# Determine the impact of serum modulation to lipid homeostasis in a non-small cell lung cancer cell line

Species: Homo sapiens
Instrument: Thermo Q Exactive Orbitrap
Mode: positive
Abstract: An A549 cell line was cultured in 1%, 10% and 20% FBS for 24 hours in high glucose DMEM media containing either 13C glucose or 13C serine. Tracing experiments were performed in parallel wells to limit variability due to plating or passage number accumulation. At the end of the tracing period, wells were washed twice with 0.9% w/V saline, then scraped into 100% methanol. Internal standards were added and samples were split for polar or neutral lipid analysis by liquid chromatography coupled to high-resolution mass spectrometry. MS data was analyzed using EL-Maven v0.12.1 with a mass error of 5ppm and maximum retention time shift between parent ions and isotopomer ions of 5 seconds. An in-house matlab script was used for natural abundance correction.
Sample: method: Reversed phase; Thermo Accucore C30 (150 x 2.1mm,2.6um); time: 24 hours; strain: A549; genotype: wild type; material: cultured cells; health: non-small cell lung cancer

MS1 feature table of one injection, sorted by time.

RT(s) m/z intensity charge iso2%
1369 863.691 3.5e5 1 27
1369 908.747 3.1e5 1 49
1369 915.826 2.6e5 1 78
1369 875.762 2.6e5 1 -
1369 891.815 2.1e5 1 66
1369 899.710 1.6e5 1 -
1369 912.754 1.3e5 1 78
1369 944.708 1.3e5 1 -
1369 241.101 1.0e5 - -
1369 906.796 7.5e5 - -
1369 926.790 4.5e5 - -
1369 883.789 4.1e5 1 89
1369 877.769 4.1e5 1 -
1369 887.802 3.3e5 1 89
1369 868.739 2.8e5 1 -
1369 926.729 1.1e5 - -
1369 892.758 1.1e5 - -
1370 847.748 1.3e5 1 -
1371 1025.826 4.6e5 1 -
1371 1022.816 2.5e5 1 62
1371 1027.833 5.3e5 1 34
1371 754.691 2.1e5 - -
1371 550.592 1.5e5 1 -
1371 358.368 1.0e5 - -
1373 949.795 8.7e5 1 -
1373 946.785 4.1e5 1 -
1373 1002.822 2.4e5 1 -
1373 1013.856 1.2e5 - -
1373 1009.844 2.1e5 1 88
1374 1007.837 1.9e5 1 -
1374 1005.831 1.7e5 1 -
1374 954.749 1.1e5 1 46
1375 796.738 3.4e5 1 23
1377 770.723 1.1e5 1 -
1380 975.811 5.0e5 - -
1380 972.800 2.4e5 - -
1383 899.780 8.4e5 - -
1383 904.732 1.2e5 - -
1383 896.769 5.1e5 - -
1383 870.754 2.2e5 1 31
1383 912.822 1.2e5 - -
1384 885.804 1.5e5 1 80
1384 879.783 1.5e5 1 -
1384 332.119 1.1e5 - -
1384 877.776 1.1e5 - -
1384 900.783 5.2e5 - -
1384 873.764 3.1e5 1 -
1384 881.791 2.0e5 1 84
1384 878.780 1.0e5 - -
1385 762.603 2.9e5 1 -
1385 934.786 1.7e5 1 42
1385 910.817 1.6e5 - -
1386 937.796 5.6e5 1 31
1386 630.331 1.5e5 - -
1387 911.780 5.1e5 1 -
1387 919.806 1.4e5 1 102
1387 828.705 1.3e5 - -
1387 917.799 1.2e5 1 -
1387 908.770 2.6e5 1 30
1388 829.769 5.2e5 1 105
1388 797.733 3.7e5 - -
1388 809.773 3.5e5 1 84
1388 827.762 2.9e5 - -
1388 799.738 1.7e5 1 -
1388 821.813 1.3e5 - -
1388 1011.858 1.1e5 - -
1388 836.730 1.0e5 - -
1388 823.749 9.1e5 1 34
1388 1001.826 6.1e5 1 64
1388 833.782 5.5e5 1 -
1388 803.753 3.3e5 1 -
1388 801.746 2.1e5 - -
1388 802.749 1.9e5 - -
1389 805.760 4.1e5 1 99
1389 998.815 3.2e5 1 57
1389 840.805 1.4e5 - -
1389 885.766 1.1e5 - -
1390 794.723 3.6e5 1 -
1390 760.584 3.5e5 - -
1390 837.796 2.9e5 1 -
1390 813.786 2.7e5 1 106
1390 798.736 2.4e5 - -
1390 817.800 2.1e5 1 72
1391 768.707 1.0e6 1 13
1391 927.802 5.8e5 1 -
1391 828.764 2.4e5 - -
1391 861.804 2.0e5 1 -
1391 853.778 1.7e5 - -
1391 773.662 1.6e5 1 -
1391 849.764 8.7e5 1 32
1391 820.739 5.3e5 1 25
1391 835.788 4.3e5 1 -
1391 846.754 4.1e5 - -
1391 933.822 3.1e5 1 -
1391 976.814 2.9e5 - -
1391 931.815 2.9e5 - -
1391 839.802 2.8e5 - -
1391 939.842 1.9e5 1 49
1391 1055.796 1.6e5 1 -
1391 854.719 1.5e5 1 -
